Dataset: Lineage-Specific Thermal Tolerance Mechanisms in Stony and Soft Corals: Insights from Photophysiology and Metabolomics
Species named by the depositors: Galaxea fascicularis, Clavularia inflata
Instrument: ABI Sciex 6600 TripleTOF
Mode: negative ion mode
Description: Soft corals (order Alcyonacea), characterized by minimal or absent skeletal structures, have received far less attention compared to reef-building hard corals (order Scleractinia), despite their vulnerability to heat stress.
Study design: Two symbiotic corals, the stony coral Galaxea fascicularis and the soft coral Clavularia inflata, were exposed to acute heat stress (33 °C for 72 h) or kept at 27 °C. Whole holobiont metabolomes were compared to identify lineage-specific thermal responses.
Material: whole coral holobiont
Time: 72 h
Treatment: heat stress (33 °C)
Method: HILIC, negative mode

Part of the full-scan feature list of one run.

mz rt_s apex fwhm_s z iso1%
631.191 33 6.5e4 3 1 49
126.987 33 5.2e4 4 - -
376.151 34 1.4e7 3 1 18
251.104 34 5.2e6 3 1 13
1004.572 34 9.6e5 3 1 84
126.056 34 9.5e5 3 1 7
313.147 34 4.2e5 3 1 20
630.238 34 4.1e5 3 - -
909.535 34 4.0e5 2 1 74
492.159 34 2.9e5 3 1 25
524.185 34 2.5e5 5 1 29
685.242 34 2.1e5 2 - -
401.144 34 2.1e5 3 1 25
953.537 34 1.8e5 4 - -
954.526 34 1.5e5 3 1 49
337.102 34 1.2e5 7 1 20
564.179 34 1.1e5 3 - -
1020.549 34 1.1e5 3 - -
446.117 34 1.0e5 3 - -
502.147 34 1.0e5 3 - -
590.441 34 9.5e4 2 - -
476.074 34 9.2e4 2 - -
588.425 34 7.5e4 3 - -
425.122 34 7.3e4 3 - -
374.958 34 7.2e4 3 - -
366.095 34 6.9e4 3 - -
300.072 34 6.4e4 5 - -
383.108 34 5.5e4 5 - -
308.088 34 1.5e6 4 - -
586.211 34 7.2e5 3 1 36
226.071 34 6.3e5 4 1 12
367.113 34 4.2e5 5 - -
321.072 34 2.9e5 5 1 15
951.540 34 2.6e5 4 - -
573.215 34 1.8e5 2 - -
170.045 34 1.5e5 5 - -
222.076 34 1.3e5 4 - -
658.469 34 1.2e5 7 1 40
339.118 34 9.7e4 6 - -
223.072 34 8.2e4 3 - -
180.030 35 1.1e6 4 1 10
209.056 35 6.7e5 3 1 15
362.134 35 4.3e5 4 1 26
142.050 35 3.5e5 3 - -
328.060 35 2.5e5 4 - -
267.097 35 2.5e5 5 - -
196.060 35 2.4e5 3 - -
124.040 35 2.1e5 6 - -
212.056 35 1.6e5 7 - -
297.136 35 1.4e5 5 - -
166.014 35 9.7e4 3 - -
630.438 35 8.3e4 7 - -
406.124 35 7.9e4 4 - -
572.194 35 5.6e4 3 - -
403.160 35 5.0e4 3 - -
171.011 35 5.0e4 3 - -
245.056 36 1.4e6 3 1 15
242.067 36 8.8e5 4 - -
353.098 36 7.0e5 4 1 20
550.202 36 6.6e5 3 - -
294.071 36 5.4e5 4 - -
263.067 36 5.2e5 4 - -
632.453 36 3.2e5 4 1 44
307.093 36 2.8e5 4 - -
219.077 36 2.4e5 4 - -
789.551 36 2.4e5 3 1 48
291.097 36 2.3e5 4 1 24
660.484 36 2.0e5 3 1 43
138.055 36 1.7e5 4 - -
668.366 36 1.5e5 3 - -
278.113 36 1.5e5 4 - -
274.092 36 1.5e5 5 - -
261.088 36 1.4e5 6 - -
282.060 36 1.3e5 3 - -
182.045 36 1.3e5 3 - -
536.185 36 1.3e5 3 - -
236.020 36 1.3e5 3 - -
141.066 36 1.2e5 3 - -
120.008 36 8.8e4 3 - -
787.536 36 8.8e4 3 - -
345.118 36 8.4e4 3 - -
157.013 36 8.3e4 3 - -
217.061 36 7.4e4 3 - -
247.069 36 6.0e4 5 - -
215.081 36 5.9e4 3 - -
577.174 36 5.2e4 3 - -
201.067 36 7.4e5 3 1 14
174.055 36 3.7e5 4 1 12
761.521 36 3.3e5 3 1 51
256.081 36 2.9e5 4 - -
506.176 36 2.6e5 3 - -
220.070 36 2.5e5 3 - -
357.166 36 1.8e5 4 - -
640.333 36 1.6e5 3 - -
289.082 36 1.5e5 8 - -
169.013 36 1.4e5 2 - -
218.045 36 1.4e5 3 - -
238.071 36 1.2e5 4 - -
343.157 36 8.7e4 3 - -
183.054 36 8.6e4 4 - -
61.988 36 8.2e4 5 - -
364.114 36 8.2e4 4 - -
214.072 36 7.6e4 4 - -
174.020 36 7.2e4 5 - -
604.424 36 7.2e4 3 - -
171.058 36 6.7e4 3 - -
381.127 36 5.2e4 5 - -
199.051 36 5.0e4 3 - -
392.145 37 9.2e5 3 1 31
335.087 37 6.1e5 3 1 18
222.040 37 2.9e5 3 - -
313.103 37 2.8e5 3 - -
712.245 37 2.6e5 3 - -
655.443 37 2.1e5 3 1 46
756.271 37 2.0e5 2 - -
234.077 37 1.9e5 5 - -
254.066 37 1.9e5 4 - -
627.411 37 1.7e5 3 1 51
224.023 37 1.5e5 3 - -
143.035 37 1.4e5 5 - -
264.085 37 1.2e5 5 - -
728.238 37 1.1e5 3 - -
208.024 37 9.5e4 3 - -
657.457 37 9.2e4 5 - -
234.123 37 8.7e4 4 - -
379.114 37 6.4e4 3 - -
351.082 37 5.0e4 6 - -
877.568 38 3.8e5 3 1 55
564.328 38 3.3e5 2 - -
905.600 38 2.6e5 3 1 55
369.128 38 1.6e5 2 - -
903.583 38 1.2e5 3 1 63
198.040 38 9.0e4 3 - -
370.146 38 8.5e4 2 - -
510.170 38 6.0e4 5 - -
759.507 38 5.5e4 3 - -
769.292 38 5.4e4 4 - -
272.077 38 5.2e4 4 - -
167.035 38 5.1e4 3 - -
299.087 38 5.1e4 5 - -
640.220 38 4.7e4 7 - -
303.233 39 1.5e7 2 1 19
331.264 39 6.9e6 3 - -
255.233 39 4.0e6 3 1 16
301.217 39 3.2e6 2 1 23
253.217 39 2.5e6 2 1 16
413.289 39 1.9e6 2 1 27
327.232 39 1.8e6 2 1 25
275.201 39 1.4e6 2 1 22
281.248 39 1.2e6 2 1 22
227.201 39 1.2e6 2 1 15
305.245 39 1.1e6 2 - -
365.268 39 8.3e5 2 1 26
283.262 39 8.2e5 3 1 21
279.232 39 7.5e5 2 1 22
335.221 39 7.0e5 2 1 26
268.082 39 6.3e5 5 1 23
399.139 39 6.2e5 3 1 23
277.216 39 5.7e5 2 1 17
750.541 39 5.6e5 3 1 48
317.211 39 5.1e5 3 - -
325.201 39 4.2e5 2 - -
829.505 39 4.1e5 2 - -
363.252 39 3.6e5 2 - -
345.242 39 3.0e5 2 - -
307.262 39 3.0e5 2 - -
319.225 39 2.9e5 2 - -
333.205 39 2.8e5 2 - -
347.257 39 2.3e5 2 - -
748.525 39 2.3e5 3 1 49
225.185 39 2.1e5 2 - -
283.093 39 2.1e5 3 - -
153.030 39 1.6e5 3 - -
224.092 39 1.0e5 3 - -
788.293 39 9.4e4 3 - -
249.086 39 9.0e4 6 - -
385.123 39 8.3e4 4 - -
775.263 39 8.1e4 3 - -
356.133 39 7.4e4 2 - -
273.185 39 6.2e4 4 - -
770.493 39 5.7e4 2 - -
397.124 39 5.0e4 3 - -
722.510 39 6.0e5 5 1 47
411.138 39 1.6e5 3 - -
291.133 39 1.3e5 3 - -
720.493 39 9.1e4 5 1 39
826.592 41 5.3e5 5 1 52
657.495 41 3.2e5 4 1 42
511.288 41 2.2e5 6 1 31
571.309 41 2.2e5 5 1 32
854.623 41 1.7e5 5 1 56
509.273 41 1.6e5 5 1 29
569.293 41 1.4e5 4 1 31
852.606 41 1.2e5 5 1 51
850.591 41 6.1e4 4 1 51
864.570 41 5.2e4 5 1 57
824.578 41 2.1e5 5 1 50
957.553 41 9.7e4 3 1 57
931.538 41 8.0e4 4 1 60
1017.573 41 6.3e4 3 1 62
991.559 41 5.8e4 3 1 51
858.604 42 5.5e4 5 1 48
830.579 43 6.5e4 5 1 37
464.311 43 5.4e4 5 1 24
294.071 43 1.5e5 4 - -
234.076 43 6.7e4 7 - -
261.087 43 6.7e4 7 1 19
328.059 43 5.4e4 3 - -
307.092 44 1.1e5 4 - -
242.067 45 1.0e6 3 1 11
138.055 45 2.0e5 3 1 11
166.050 45 8.1e4 4 1 9
431.128 45 4.7e4 3 1 21
409.308 45 9.9e4 4 1 31
212.056 45 8.0e4 3 - -
120.009 45 7.0e4 4 - -
278.113 45 5.0e4 3 - -
152.035 45 4.8e4 5 - -
61.989 46 1.4e5 8 - -
399.138 46 7.9e4 4 - -
218.045 46 7.7e4 5 - -
660.483 46 6.3e4 3 - -
331.263 47 4.2e6 4 1 24
245.056 47 9.5e5 5 1 15
201.066 47 5.3e5 5 1 14
353.097 47 4.7e5 5 1 19
263.066 47 4.2e5 5 - -
309.108 47 2.6e5 8 - -
174.055 47 2.5e5 5 1 11
219.076 47 1.5e5 5 1 17
632.452 47 1.4e5 3 1 36
291.097 47 1.0e5 7 1 19
209.056 47 9.5e4 4 - -
228.049 47 7.2e4 3 - -
235.072 47 5.5e4 8 1 19
183.055 47 4.8e4 5 - -
274.091 47 9.4e4 3 - -
214.071 47 6.6e4 3 - -
182.045 47 5.1e4 8 - -
303.232 48 1.0e7 3 1 20
305.244 48 7.5e5 3 1 18
329.246 48 4.4e5 3 1 23
428.244 48 7.7e4 3 1 26
406.157 48 5.6e4 3 - -
307.261 49 2.5e5 3 1 24
259.241 49 1.4e5 3 1 17
349.272 49 5.1e4 3 1 21
301.216 49 2.2e6 3 1 22
327.231 49 1.2e6 3 1 25
281.247 49 1.2e6 3 1 21
283.261 49 8.8e5 3 1 21
279.231 49 7.2e5 3 1 21
392.143 49 3.5e5 4 1 21
224.022 49 2.5e5 11 1 7
357.172 49 5.7e4 6 1 15
255.232 50 4.7e6 3 1 16
253.216 50 2.9e6 3 1 17
275.201 50 1.5e6 3 1 21
277.215 50 4.7e5 3 1 18
251.200 50 1.7e5 3 - -
289.081 50 1.1e5 9 1 18
241.216 50 5.7e4 3 - -
249.183 50 5.6e4 3 - -
227.201 51 2.4e6 3 1 14
225.185 51 4.0e5 3 - -
345.241 51 1.7e5 3 1 21
313.102 51 8.5e4 4 1 18
655.441 51 6.0e4 3 1 36
332.036 51 6.0e4 4 1 14
849.405 52 9.9e5 3 1 48
875.421 52 7.3e5 3 - -
877.426 52 5.3e5 3 1 47
847.395 52 4.6e5 3 1 51
873.411 52 3.0e5 3 1 54
291.133 52 1.4e5 3 1 15
829.499 52 8.6e4 2 - -
827.419 52 8.3e4 2 1 40
827.483 52 5.9e4 2 - -
433.005 52 5.3e4 8 1 15
206.989 52 5.1e4 11 - -
199.169 52 1.3e5 3 - -
276.981 52 7.4e4 3 1 9
825.404 52 6.9e4 3 - -
336.006 52 5.0e4 3 - -
273.184 52 4.9e4 3 - -
338.005 52 4.8e4 3 - -
382.030 53 6.2e4 3 1 12
380.033 53 5.8e4 3 - -
648.121 53 5.3e4 3 - -
431.006 53 4.7e4 8 1 18
325.200 54 3.1e5 3 1 20
317.210 54 1.5e5 5 1 22
518.073 54 1.1e5 3 1 23
477.047 54 1.0e5 4 1 14
877.561 54 6.0e4 3 1 58
413.289 54 1.1e6 3 1 27
495.211 54 4.9e4 3 - -
589.197 54 4.7e4 11 1 28
347.257 55 8.1e4 4 1 23
523.076 55 5.8e4 4 - -
80.917 55 1.2e6 14 - -
78.919 55 1.2e6 14 - -
491.064 55 3.7e5 6 1 22
393.028 57 7.8e4 5 1 14
385.257 57 1.8e5 3 1 22
363.252 57 1.5e5 6 1 24
846.494 57 1.1e5 11 1 49
393.129 57 1.0e5 4 1 20
294.974 57 5.5e4 4 - -
292.976 57 5.2e4 4 - -
321.107 58 8.7e4 8 1 30
687.198 59 5.4e4 3 1 29
564.327 59 4.9e4 13 - -
267.981 60 2.9e5 16 1 9
591.206 60 1.2e5 11 1 28
593.212 60 7.3e4 11 1 27
319.227 61 2.2e5 4 1 23
365.268 62 3.3e5 5 1 26
347.257 62 5.2e4 4 1 26
359.221 62 5.3e4 9 1 23
826.592 63 5.0e4 13 1 49
227.023 65 1.5e6 12 1 7
169.050 65 1.2e5 14 - -
335.222 67 4.6e5 11 1 23
170.046 68 5.3e4 35 - -
337.235 69 4.7e4 17 1 18
210.007 69 8.0e4 16 1 6
536.296 69 6.5e4 14 1 31
524.185 69 5.9e4 13 1 30
333.205 70 1.2e5 13 1 23
311.185 72 1.5e5 6 1 17
306.082 72 1.3e5 29 1 17
117.019 72 1.3e5 29 1 6
239.048 72 8.8e4 18 - -
240.051 74 2.4e5 20 1 14
196.061 74 1.9e5 20 - -
793.510 74 9.7e4 13 1 44
288.071 74 9.1e4 29 - -
377.244 74 8.2e4 13 1 20
199.133 74 7.8e4 14 1 14
248.973 76 1.5e6 95 - -
61.989 76 1.9e5 63 - -
125.035 76 5.9e4 9 1 7
763.466 77 5.5e5 13 1 45
765.480 78 6.2e5 13 1 42
365.195 78 6.0e4 7 1 26
163.018 79 5.1e4 26 - -
392.109 82 1.1e5 30 1 21
750.547 82 1.8e5 9 1 46
868.575 83 7.7e4 8 1 54
230.102 83 5.2e4 29 - -
736.533 86 5.7e4 8 1 46
307.190 86 6.8e4 15 1 21
404.118 86 5.3e4 17 1 41
111.020 87 1.3e5 8 1 5
627.299 89 9.5e4 10 1 36
629.315 91 1.5e5 9 1 35
573.319 91 5.5e4 9 - -
265.146 92 7.1e4 73 - -
549.266 92 5.0e4 11 - -
551.340 92 6.5e4 9 1 37
491.320 92 5.8e4 9 1 30
569.294 93 1.4e5 9 1 36
574.285 93 8.3e4 10 - -
511.289 94 3.0e5 7 1 31
571.310 94 2.9e5 9 1 47
615.300 94 2.1e5 7 1 34
509.273 94 1.7e5 9 1 30
547.261 94 1.5e5 11 1 31
613.284 94 1.3e5 7 1 33
365.268 94 1.1e5 5 1 25
545.250 94 7.5e4 9 1 29
383.279 94 4.7e4 5 1 24
503.323 94 1.4e5 12 1 30
274.056 94 6.3e4 14 1 24
153.030 97 1.1e5 25 1 10
278.077 98 8.8e4 28 - -
399.139 98 3.3e5 23 1 20
475.292 100 1.6e5 10 1 35
201.149 100 7.2e4 5 1 15
588.200 103 5.8e4 24 1 27
446.121 104 1.0e5 6 1 22
722.510 105 1.5e5 14 1 46
169.088 105 5.8e4 4 1 9
957.554 105 7.4e4 28 1 57
351.216 106 5.1e4 7 1 20
251.051 107 1.0e5 13 - -
248.076 107 7.0e4 11 - -
255.044 107 6.1e4 38 1 13
390.153 107 5.7e4 5 - -
808.626 107 5.6e4 7 1 49
810.642 107 1.0e5 7 1 53
226.030 107 9.0e4 12 - -
224.032 108 2.5e5 12 - -
796.626 109 6.1e4 7 1 51
143.034 109 6.0e4 12 1 9
161.045 109 4.5e5 11 1 8
188.056 109 1.5e5 11 1 12
782.611 109 1.1e5 7 1 48
273.067 109 9.4e4 6 - -
